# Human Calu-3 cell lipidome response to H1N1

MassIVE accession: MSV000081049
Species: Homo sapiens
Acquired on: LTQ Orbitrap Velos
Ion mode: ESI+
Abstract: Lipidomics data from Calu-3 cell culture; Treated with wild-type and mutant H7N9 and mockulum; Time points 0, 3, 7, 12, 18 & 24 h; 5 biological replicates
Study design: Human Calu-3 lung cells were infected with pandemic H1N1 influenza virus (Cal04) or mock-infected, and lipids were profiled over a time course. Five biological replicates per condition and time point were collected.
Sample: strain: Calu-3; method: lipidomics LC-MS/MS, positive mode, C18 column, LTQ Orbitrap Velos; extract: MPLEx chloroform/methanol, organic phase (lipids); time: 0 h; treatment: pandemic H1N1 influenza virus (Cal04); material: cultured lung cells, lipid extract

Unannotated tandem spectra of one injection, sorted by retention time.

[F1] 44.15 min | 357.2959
	113.1478 | 128
	115.0340 | 379
	132.9248 | 172
	205.1297 | 31
	227.1090 | 176
	245.0808 | 999
	265.3159 | 32
	269.1697 | 34
	299.1942 | 36
	339.1481 | 178
	340.1747 | 105
	348.8073 | 63

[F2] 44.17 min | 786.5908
	183.9957 | 999
	410.1275 | 46
	437.2463 | 44
	520.5077 | 55
	522.5143 | 81
	568.6969 | 58
	645.5316 | 45
	663.5917 | 70
	688.5498 | 45
	726.3824 | 41
	727.5718 | 115
	740.2987 | 40
	768.5900 | 461
	769.6931 | 62

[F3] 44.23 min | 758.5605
	184.0014 | 999
	281.1018 | 158
	282.1169 | 43
	341.0309 | 43
	429.0763 | 139
	503.1612 | 236
	504.2897 | 63
	573.5237 | 164
	617.5300 | 276
	697.5200 | 127
	699.5886 | 131
	722.7410 | 40
	740.5751 | 857
	741.6389 | 45

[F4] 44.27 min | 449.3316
	141.9730 | 61
	164.9204 | 58
	237.0853 | 82
	337.0618 | 67
	349.3221 | 65
	389.2480 | 157
	393.1145 | 999
	395.4498 | 82
	405.2557 | 65
	407.4279 | 64
	414.1215 | 64
	421.4947 | 67
	431.4194 | 848
	432.3549 | 177

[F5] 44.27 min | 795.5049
	95.0844 | 95
	109.1000 | 70
	120.9645 | 729
	121.0992 | 54
	135.1152 | 58
	184.0706 | 567
	185.0741 | 62
	194.9998 | 125
	337.2691 | 832
	339.2844 | 999
	359.2506 | 136
	361.2662 | 52
	457.2249 | 119
	459.2409 | 122

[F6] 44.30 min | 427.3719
	95.0843 | 58
	101.0584 | 564
	109.0999 | 67
	111.0426 | 999
	121.0991 | 36
	123.1152 | 47
	129.0528 | 640
	147.0629 | 76
	149.1302 | 49
	177.1619 | 30
	191.1773 | 40
	203.1749 | 30

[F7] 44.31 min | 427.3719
	111.0195 | 42
	128.9718 | 129
	269.1734 | 999
	287.2027 | 235
	409.3795 | 221
	410.3481 | 53

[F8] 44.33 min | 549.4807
	95.0843 | 455
	97.0999 | 175
	109.0998 | 341
	111.1154 | 89
	121.0995 | 266
	123.1152 | 218
	135.1150 | 239
	137.1306 | 126
	139.1099 | 66
	149.1303 | 89
	219.2074 | 116
	237.2179 | 125
	239.2329 | 88
	549.4800 | 999

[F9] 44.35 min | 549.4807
	135.1044 | 191
	211.1583 | 193
	219.1721 | 503
	237.2172 | 951
	239.1764 | 464
	265.2482 | 351
	267.3239 | 127
	313.2219 | 999
	321.3317 | 208
	490.4309 | 132
	503.4345 | 125
	531.4130 | 875
	532.4636 | 202
	540.4075 | 174

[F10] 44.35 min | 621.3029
	147.1150 | 39
	159.0782 | 35
	215.1401 | 105
	223.0487 | 111
	243.1711 | 39
	271.2021 | 199
	279.1107 | 157
	335.1726 | 115
	377.0871 | 43
	433.1486 | 265
	453.1169 | 115
	509.1780 | 253
	565.2433 | 41
	621.3018 | 999

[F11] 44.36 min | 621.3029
	215.0794 | 42
	241.1868 | 82
	271.1726 | 137
	279.1581 | 44
	335.1516 | 201
	433.1799 | 163
	453.1494 | 54
	509.1838 | 398
	565.2588 | 999

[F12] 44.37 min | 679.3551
	133.0844 | 146
	151.9516 | 48
	169.1501 | 50
	184.0708 | 999
	185.0741 | 107
	280.7379 | 57
	285.9278 | 51
	307.2614 | 62
	309.2743 | 182
	470.2986 | 49
	530.2286 | 52
	531.5538 | 57
	533.5264 | 48
	675.7999 | 48

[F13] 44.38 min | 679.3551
	184.1185 | 159
	309.2930 | 248
	338.3661 | 114
	494.4771 | 118
	533.4822 | 122
	581.6252 | 122
	602.7993 | 211
	619.3572 | 186
	635.1484 | 146
	637.4433 | 127
	661.3597 | 667
	662.4036 | 999
	663.3502 | 211
	670.9442 | 213

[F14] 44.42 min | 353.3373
	265.1549 | 58
	285.2930 | 999
	293.9719 | 41
	335.2838 | 290
	353.3402 | 83

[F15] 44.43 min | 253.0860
	95.0843 | 83
	108.9252 | 401
	109.0998 | 77
	116.9665 | 318
	126.9354 | 104
	132.9613 | 198
	150.9536 | 196
	168.9817 | 999
	192.9999 | 174
	195.0333 | 384
	211.0272 | 158
	229.9202 | 324
	235.2015 | 85
	239.9156 | 115

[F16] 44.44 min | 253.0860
	59.0575 | 255
	137.1606 | 38
	147.1479 | 46
	175.0270 | 67
	176.9762 | 76
	183.0892 | 38
	193.0643 | 330
	195.0185 | 999
	196.2144 | 38
	207.2210 | 98
	210.9345 | 619
	217.1856 | 157
	234.2804 | 39
	235.1392 | 805

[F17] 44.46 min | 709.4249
	133.0838 | 155
	146.9797 | 133
	184.0705 | 999
	185.0746 | 174
	186.0742 | 65
	262.2489 | 493
	263.2527 | 104
	277.2122 | 70
	358.2488 | 52
	438.6951 | 48
	526.4520 | 254
	527.2499 | 47
	646.1793 | 59
	650.4382 | 102

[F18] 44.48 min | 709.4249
	184.1200 | 286
	482.3911 | 879
	483.3713 | 759
	528.5441 | 259
	529.6913 | 212
	531.4247 | 199
	611.6103 | 170
	649.0541 | 174
	650.5287 | 889
	651.5898 | 194
	678.1886 | 217
	691.0963 | 794
	692.3281 | 999
	700.4032 | 327

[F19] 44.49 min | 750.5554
	100.1109 | 84
	184.0706 | 999
	185.0741 | 76
	750.5526 | 413

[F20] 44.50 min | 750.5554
	184.0513 | 230
	390.3688 | 30
	478.2715 | 310
	496.3324 | 999
	595.3302 | 45
	691.3838 | 49
	731.6451 | 33
	732.6257 | 108

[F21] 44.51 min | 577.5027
	95.0844 | 703
	96.0877 | 184
	97.1000 | 405
	109.0998 | 436
	111.1154 | 209
	121.0996 | 504
	123.1152 | 256
	135.1150 | 460
	136.1186 | 182
	149.1302 | 217
	237.2178 | 189
	265.2493 | 170
	266.2526 | 178
	577.5041 | 999

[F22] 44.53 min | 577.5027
	219.2621 | 275
	237.1918 | 513
	238.1920 | 495
	239.2152 | 202
	248.3124 | 201
	265.2275 | 610
	266.2413 | 999
	321.2444 | 410
	502.4991 | 243
	503.5413 | 371
	517.3569 | 343
	559.4423 | 746
	560.5006 | 692
	569.0836 | 441

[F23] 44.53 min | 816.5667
	184.0707 | 999
	185.0741 | 53
	219.1712 | 111
	220.1745 | 43
	264.2650 | 83
	379.1996 | 34

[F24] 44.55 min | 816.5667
	184.0419 | 138
	378.3134 | 86
	461.2888 | 999
	463.2580 | 639
	481.3622 | 179
	492.5304 | 90
	562.4363 | 84
	597.4058 | 168
	598.4802 | 361
	631.6544 | 192
	754.3506 | 91
	757.3411 | 149
	798.8356 | 260
	799.5731 | 116

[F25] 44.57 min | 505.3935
	193.0300 | 71
	283.1197 | 82
	407.2762 | 64
	417.4772 | 65
	421.2115 | 141
	445.3196 | 218
	447.3905 | 166
	457.4659 | 72
	463.4370 | 83
	470.3416 | 142
	487.4248 | 999
	488.2986 | 506
	496.7018 | 136
	497.5699 | 76

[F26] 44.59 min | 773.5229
	184.1206 | 716
	448.4737 | 49
	491.8205 | 54
	508.4252 | 137
	590.6614 | 299
	599.7513 | 59
	602.6663 | 68
	688.6552 | 92
	713.6102 | 160
	714.5116 | 999
	715.4155 | 129
	730.6534 | 102
	738.4606 | 51
	755.8290 | 344

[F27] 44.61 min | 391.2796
	71.0798 | 44
	113.0700 | 277
	148.9398 | 789
	167.0019 | 180
	251.0528 | 44
	261.0095 | 260
	279.0967 | 999
	373.3233 | 63

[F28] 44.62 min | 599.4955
	91.0530 | 223
	93.0686 | 168
	95.0843 | 410
	105.0685 | 183
	107.0842 | 116
	109.0998 | 234
	119.0839 | 247
	121.0995 | 147
	123.1152 | 132
	131.0837 | 112
	133.0992 | 184
	203.1763 | 222
	313.2692 | 999
	599.4944 | 369

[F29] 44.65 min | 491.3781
	403.1814 | 176
	431.3411 | 270
	432.2177 | 101
	433.3747 | 194
	435.3046 | 74
	444.8633 | 81
	446.4224 | 142
	447.2474 | 118
	447.9643 | 71
	449.2645 | 87
	455.3603 | 118
	456.3526 | 97
	473.5072 | 999
	482.9849 | 195

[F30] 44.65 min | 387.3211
	95.0844 | 999
	97.1000 | 484
	103.0529 | 31
	105.0685 | 440
	109.0998 | 705
	111.1154 | 272
	121.0632 | 168
	123.1152 | 412
	125.1306 | 46
	137.1306 | 187
	151.1460 | 68
	249.2540 | 68
	267.2644 | 151
	387.3166 | 34

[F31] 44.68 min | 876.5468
	577.5549 | 253
	588.6824 | 184
	590.6871 | 141
	603.6952 | 211
	633.4630 | 189
	688.4297 | 137
	691.6348 | 378
	789.4845 | 999
	816.4834 | 304
	817.6340 | 993
	841.2543 | 142
	858.5121 | 377
	859.6218 | 254
	862.3695 | 192

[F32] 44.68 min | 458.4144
	98.0953 | 41
	116.1056 | 31
	156.1363 | 172
	174.1466 | 999
	325.3062 | 521
	440.4041 | 45
	458.4144 | 527

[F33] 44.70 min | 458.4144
	156.1629 | 54
	174.1241 | 511
	325.2908 | 999
	326.3182 | 36
	440.4229 | 130

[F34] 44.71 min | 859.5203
	184.0706 | 999
	185.0745 | 94
	262.2495 | 40
	283.0148 | 956
	284.0182 | 309
	285.0184 | 162
	287.2336 | 32
	313.2682 | 74
	575.4874 | 43
	576.4968 | 78
	577.5004 | 194
	599.4918 | 44

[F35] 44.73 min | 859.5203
	184.0455 | 147
	282.9978 | 842
	284.0075 | 242
	285.0160 | 216
	534.6339 | 67
	576.6243 | 154
	577.4563 | 262
	597.5592 | 138
	598.5328 | 196
	599.5883 | 999
	674.9690 | 70
	772.6252 | 64
	841.5831 | 158
	842.5026 | 88

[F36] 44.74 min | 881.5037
	265.0046 | 41
	283.0149 | 999
	313.2693 | 98
	599.4944 | 115
	621.4767 | 155

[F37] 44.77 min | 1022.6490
	518.5546 | 146
	536.4935 | 40
	842.6254 | 44
	860.7900 | 40
	879.5095 | 33
	902.3423 | 34
	903.6213 | 377
	904.6544 | 54
	937.4369 | 53
	962.7540 | 66
	964.8372 | 31
	1004.7469 | 999
	1005.6442 | 65

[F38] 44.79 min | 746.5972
	184.0148 | 999
	364.3061 | 187
	383.2862 | 77
	547.4146 | 69
	561.4766 | 36
	605.5681 | 150
	687.5377 | 47
	728.5693 | 121
	729.5408 | 52

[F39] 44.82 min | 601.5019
	91.0532 | 339
	93.0686 | 194
	95.0844 | 594
	96.0876 | 173
	105.0685 | 265
	109.0999 | 285
	119.0840 | 293
	121.1001 | 192
	123.1153 | 195
	133.0996 | 275
	313.2697 | 490
	314.2729 | 999
	315.2761 | 496
	601.5057 | 570

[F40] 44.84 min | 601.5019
	204.2106 | 61
	229.1716 | 38
	269.2543 | 62
	270.3005 | 41
	271.2190 | 41
	313.2423 | 565
	314.2183 | 999
	315.3226 | 459
	319.3147 | 46
	327.2846 | 30
	584.5670 | 35

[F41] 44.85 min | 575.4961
	93.0687 | 125
	95.0844 | 532
	97.1000 | 259
	107.0841 | 125
	109.0998 | 338
	111.1154 | 127
	121.0996 | 395
	123.1152 | 198
	135.1150 | 410
	137.1306 | 112
	149.1304 | 176
	237.2180 | 185
	265.2488 | 189
	575.4955 | 999

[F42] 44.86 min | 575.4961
	121.0992 | 99
	135.0949 | 177
	148.9869 | 119
	163.1686 | 102
	219.1380 | 196
	237.2225 | 695
	247.1782 | 202
	263.1601 | 142
	265.1904 | 999
	293.1612 | 99
	319.3193 | 141
	321.2182 | 196
	501.5164 | 297
	557.4114 | 111

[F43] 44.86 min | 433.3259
	98.9829 | 999
	149.0211 | 212
	208.9504 | 118
	210.9469 | 188

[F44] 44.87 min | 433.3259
	127.1174 | 121
	141.0234 | 163
	149.0455 | 100
	208.9029 | 63
	210.9780 | 73
	274.9986 | 352
	289.0574 | 306
	293.1824 | 40
	318.9689 | 110
	320.8802 | 999
	321.8933 | 92
	322.8618 | 624
	377.0178 | 42
	415.1177 | 59

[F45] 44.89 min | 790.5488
	184.0219 | 422
	415.2042 | 80
	421.2480 | 95
	591.5133 | 175
	605.6451 | 999
	668.6497 | 114
	692.6643 | 84
	717.9049 | 251
	731.6914 | 509
	732.8372 | 104
	760.6990 | 133
	772.7007 | 481
	773.7502 | 115
	790.5513 | 881

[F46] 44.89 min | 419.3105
	95.0839 | 36
	109.1001 | 42
	117.0680 | 79
	147.1144 | 69
	148.1181 | 49
	149.0213 | 999
	149.1223 | 42
	167.0324 | 38
	173.0355 | 31
	174.9686 | 36
	293.2916 | 36
	330.3940 | 30
	374.4616 | 31

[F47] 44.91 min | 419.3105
	127.0421 | 410
	148.9726 | 153
	217.1245 | 43
	247.2191 | 46
	261.1137 | 45
	275.0841 | 999
	280.1753 | 37
	281.1265 | 84
	289.1358 | 59
	293.1503 | 260
	401.2044 | 197
	402.3063 | 77
	409.6964 | 44

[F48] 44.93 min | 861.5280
	475.3536 | 247
	505.3183 | 338
	523.3398 | 866
	551.6245 | 81
	600.5188 | 295
	601.6284 | 999
	623.3755 | 82
	742.5116 | 146
	773.5210 | 110
	801.4756 | 160
	802.6326 | 219
	817.3679 | 153
	843.6155 | 432
	844.6549 | 93

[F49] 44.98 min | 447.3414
	85.0834 | 101
	141.0722 | 514
	149.0303 | 33
	167.0081 | 49
	289.0787 | 528
	307.1444 | 999

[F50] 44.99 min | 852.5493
	184.0578 | 151
	570.4461 | 122
	571.5992 | 197
	580.6830 | 249
	634.3924 | 351
	667.5447 | 180
	669.7346 | 175
	683.4688 | 133
	707.3733 | 176
	754.6230 | 166
	765.5574 | 490
	793.6595 | 999
	821.9426 | 180
	834.3557 | 231

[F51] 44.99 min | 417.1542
	147.0186 | 17
	147.1149 | 207
	159.0783 | 20
	161.1303 | 21
	165.0287 | 22
	189.1610 | 27
	215.1399 | 49
	223.0487 | 59
	228.9992 | 270
	271.2018 | 15
	279.1107 | 56
	305.0296 | 52
	361.0917 | 121
	417.1533 | 999

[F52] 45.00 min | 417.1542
	159.0816 | 39
	187.0906 | 32
	215.1153 | 191
	222.9799 | 128
	225.0183 | 34
	228.9431 | 161
	271.2193 | 97
	279.0884 | 554
	305.0710 | 275
	335.1383 | 921
	361.1075 | 999
	399.3943 | 56

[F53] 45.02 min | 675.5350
	183.9888 | 999
	619.2306 | 34
	636.1464 | 32
	657.6267 | 135

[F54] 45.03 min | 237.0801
	116.9666 | 999
	134.9768 | 104
	195.0334 | 649

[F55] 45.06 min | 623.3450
	225.0754 | 157
	226.0394 | 119
	229.1671 | 93
	239.0552 | 204
	240.0476 | 174
	337.2454 | 87
	338.2555 | 112
	339.2190 | 195
	415.1844 | 367
	416.1667 | 942
	417.1633 | 999
	481.1925 | 91
	566.4470 | 157
	567.3770 | 510

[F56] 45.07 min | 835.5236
	108.9047 | 59
	165.0587 | 62
	172.0252 | 63
	184.0704 | 999
	185.0736 | 89
	253.7617 | 60
	286.8041 | 58
	382.1878 | 62
	383.1001 | 63
	432.7717 | 64
	652.5881 | 213
	678.3276 | 57
	748.4832 | 660
	769.6183 | 61

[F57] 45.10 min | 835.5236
	271.7717 | 121
	360.3656 | 106
	481.3804 | 116
	535.5358 | 237
	552.4114 | 146
	636.5424 | 294
	747.4845 | 152
	748.6523 | 999
	750.6644 | 243
	776.6047 | 875
	799.0410 | 229
	817.3217 | 518
	818.6677 | 127
	826.3667 | 230

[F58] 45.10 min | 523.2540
	107.0479 | 444
	117.0684 | 48
	121.0632 | 32
	131.0475 | 46
	131.0838 | 151
	133.0632 | 46
	144.0551 | 35
	145.0629 | 39
	159.0187 | 224
	159.0783 | 999
	215.0801 | 115

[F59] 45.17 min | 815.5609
	184.0274 | 575
	412.0586 | 196
	452.1491 | 213
	489.2867 | 212
	522.5428 | 326
	597.2607 | 210
	631.4625 | 193
	681.5378 | 328
	688.8123 | 193
	771.4249 | 283
	779.7566 | 272
	783.1930 | 234
	790.3208 | 322
	797.6927 | 999

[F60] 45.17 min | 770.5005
	184.0707 | 167
	334.1717 | 139
	552.3353 | 322
	770.4996 | 999

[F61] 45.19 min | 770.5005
	334.2205 | 103
	552.3651 | 689
	711.6471 | 24
	770.5073 | 999

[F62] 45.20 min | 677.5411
	184.0708 | 999
	185.0743 | 291
	186.0750 | 130

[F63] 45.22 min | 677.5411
	183.9888 | 999
	184.9670 | 306
	185.9711 | 186
	659.6489 | 199

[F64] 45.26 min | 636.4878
	184.0135 | 870
	211.0413 | 91
	324.2346 | 49
	348.3670 | 34
	367.1797 | 41
	442.1974 | 30
	467.4365 | 38
	512.3412 | 86
	580.7294 | 217
	581.3873 | 999
	608.9019 | 128

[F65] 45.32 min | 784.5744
	184.0707 | 663
	326.3480 | 54
	445.3510 | 123
	446.3065 | 60
	459.2391 | 125
	460.3221 | 216
	544.3595 | 51
	599.5726 | 58
	643.6409 | 278
	699.6211 | 163
	723.8069 | 56
	725.5525 | 428
	766.6429 | 999
	767.5242 | 138

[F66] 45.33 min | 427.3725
	101.0585 | 479
	111.0427 | 999
	129.0530 | 651
	147.0635 | 87
	269.2077 | 69
	315.1930 | 34
	324.3240 | 35
	371.2532 | 327

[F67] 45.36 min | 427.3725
	111.0484 | 46
	129.0173 | 145
	269.1629 | 999
	287.1811 | 265
	371.3333 | 89
	409.3539 | 862
	410.3848 | 38

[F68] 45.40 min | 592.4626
	104.1057 | 999
	124.9982 | 58
	184.0707 | 248
	592.4609 | 201

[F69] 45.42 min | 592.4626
	310.3802 | 66
	323.1900 | 66
	364.2602 | 194
	451.4433 | 665
	516.3768 | 77
	532.0340 | 150
	532.6458 | 65
	534.3699 | 192
	536.4426 | 81
	548.5983 | 70
	573.6052 | 137
	574.5497 | 999
	575.4310 | 901
	583.8857 | 504

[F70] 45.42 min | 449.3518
	109.1001 | 51
	123.1156 | 57
	127.1553 | 39
	128.9898 | 43
	149.0213 | 378
	150.0249 | 197
	304.9309 | 39
	321.8285 | 30
	338.8962 | 37
	393.0851 | 45
	431.3186 | 45
	449.3543 | 999

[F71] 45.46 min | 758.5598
	184.0409 | 999
	281.0114 | 178
	355.1390 | 42
	429.1490 | 116
	503.1460 | 196
	573.6135 | 105
	617.6487 | 114
	698.4950 | 64
	699.4510 | 89
	700.4908 | 32
	740.5557 | 330
	741.4364 | 66

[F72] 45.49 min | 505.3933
	251.1890 | 140
	267.1260 | 111
	332.2710 | 165
	350.3864 | 114
	411.4372 | 191
	412.3441 | 134
	420.3960 | 168
	444.2725 | 129
	463.3745 | 171
	469.4548 | 144
	470.3586 | 129
	477.4131 | 132
	487.4131 | 999
	488.3209 | 607

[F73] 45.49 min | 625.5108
	91.0531 | 463
	93.0687 | 360
	95.0844 | 761
	105.0685 | 347
	107.0841 | 242
	109.0998 | 438
	119.0840 | 472
	121.0994 | 344
	131.0838 | 264
	133.0993 | 321
	135.1151 | 306
	203.1765 | 272
	339.2845 | 999
	625.5095 | 734

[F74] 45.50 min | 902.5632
	184.0708 | 107
	268.9782 | 34
	286.9864 | 999
	304.9969 | 77
	365.2566 | 31
	485.1991 | 52
	817.4849 | 97

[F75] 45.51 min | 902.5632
	286.9870 | 999
	485.2292 | 79
	603.5870 | 80
	625.4213 | 41
	639.5036 | 80
	647.3226 | 130
	740.6890 | 39
	782.7578 | 47
	798.1589 | 40
	817.5967 | 137
	843.0267 | 37
	843.6836 | 77
	884.6915 | 43
	885.5892 | 46

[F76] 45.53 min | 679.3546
	124.9981 | 36
	184.0708 | 999
	185.0742 | 325
	186.0749 | 296
	187.0787 | 89

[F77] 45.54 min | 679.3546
	184.2045 | 476
	186.0974 | 379
	309.2057 | 397
	310.2612 | 206
	323.3355 | 235
	340.3431 | 273
	407.1877 | 214
	443.3495 | 181
	454.5414 | 178
	585.7017 | 213
	622.5856 | 329
	660.6474 | 271
	661.6494 | 450
	662.5605 | 999

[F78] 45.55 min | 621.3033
	215.1400 | 323
	223.0487 | 375
	225.0643 | 333
	229.0959 | 168
	239.0798 | 161
	271.2019 | 738
	279.1108 | 511
	335.1727 | 414
	337.1882 | 165
	377.0863 | 178
	415.1745 | 559
	433.1483 | 999
	453.1166 | 403
	509.1779 | 853

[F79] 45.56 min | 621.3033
	225.0707 | 143
	229.1259 | 76
	241.2142 | 79
	271.2615 | 95
	279.0794 | 58
	295.1524 | 94
	335.1644 | 144
	337.2643 | 58
	377.1446 | 53
	415.2418 | 494
	433.1326 | 516
	453.2112 | 75
	509.2581 | 372
	565.2773 | 999

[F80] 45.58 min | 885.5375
	147.1929 | 54
	184.0707 | 999
	185.0746 | 136
	281.1486 | 39
	283.0151 | 144
	285.0194 | 49
	339.2839 | 134
	343.2581 | 77
	369.2722 | 83
	506.1034 | 39
	569.4725 | 44
	625.5092 | 446
	708.1848 | 40
	753.2115 | 39

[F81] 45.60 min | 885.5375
	184.0502 | 53
	283.0760 | 40
	547.2624 | 42
	603.4573 | 45
	625.4917 | 999
	626.1369 | 55
	731.6401 | 87
	793.5055 | 41
	800.7115 | 48
	825.5651 | 44
	829.5359 | 45
	867.5895 | 132
	868.9913 | 76
	871.8951 | 46

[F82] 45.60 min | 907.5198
	265.0047 | 39
	283.0150 | 999
	339.2847 | 79
	625.5099 | 110
	647.4916 | 164

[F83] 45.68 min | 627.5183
	91.0531 | 595
	93.0687 | 434
	95.0843 | 999
	105.0685 | 430
	109.0998 | 659
	119.0841 | 601
	121.0994 | 432
	133.0990 | 331
	135.1147 | 368
	339.2853 | 430
	340.2877 | 693
	341.2905 | 490
	450.9716 | 375
	627.5192 | 735

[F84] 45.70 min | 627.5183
	203.1911 | 52
	270.1516 | 66
	271.2826 | 98
	339.2697 | 383
	340.2328 | 999
	341.2350 | 559
	344.2585 | 59
	609.2958 | 58

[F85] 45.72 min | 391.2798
	112.9728 | 417
	149.0281 | 357
	167.0610 | 207
	275.2378 | 171
	279.1597 | 661
	289.1593 | 80
	305.1745 | 142
	328.3058 | 122
	331.1774 | 156
	333.0818 | 115
	349.0093 | 133
	363.8793 | 77
	373.2755 | 999
	374.2559 | 365

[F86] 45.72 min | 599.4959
	91.0530 | 222
	93.0688 | 159
	95.0843 | 377
	105.0685 | 188
	107.0841 | 113
	109.0998 | 224
	119.0840 | 267
	121.0996 | 122
	123.1151 | 126
	131.0837 | 118
	133.0993 | 185
	203.1762 | 196
	313.2690 | 999
	599.4945 | 416

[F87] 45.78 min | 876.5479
	496.5044 | 169
	617.4547 | 204
	670.5421 | 263
	679.3798 | 172
	691.8981 | 215
	693.7241 | 142
	729.3622 | 150
	789.6455 | 377
	791.5952 | 291
	817.7104 | 999
	819.0613 | 308
	832.7932 | 218
	858.4888 | 418
	859.5685 | 184

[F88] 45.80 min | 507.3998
	253.1959 | 82
	361.3925 | 83
	367.3567 | 83
	419.3798 | 131
	420.7801 | 106
	431.3214 | 168
	447.4117 | 107
	449.5503 | 267
	463.4124 | 83
	471.4315 | 179
	476.9155 | 67
	489.4254 | 999
	490.4788 | 349
	498.7877 | 137

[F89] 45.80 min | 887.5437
	184.0706 | 999
	185.0740 | 115
	283.0161 | 52
	335.9095 | 32
	394.2361 | 34
	431.9016 | 31
	627.5156 | 97
	646.9901 | 33
	794.1766 | 34
	882.9641 | 40

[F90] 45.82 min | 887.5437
	313.2719 | 132
	339.3124 | 154
	605.4052 | 128
	625.6447 | 360
	626.6647 | 509
	627.6744 | 999
	755.8452 | 203
	784.5739 | 168
	802.9166 | 172
	824.4761 | 132
	831.4514 | 482
	841.5265 | 152
	856.9269 | 121
	870.3971 | 200

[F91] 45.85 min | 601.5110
	93.0688 | 227
	95.0844 | 999
	97.1000 | 291
	107.0842 | 224
	109.0998 | 591
	121.0997 | 450
	123.1153 | 364
	135.1150 | 399
	137.1308 | 175
	149.1305 | 202
	163.1458 | 161
	263.2334 | 166
	265.2491 | 201
	601.5113 | 758
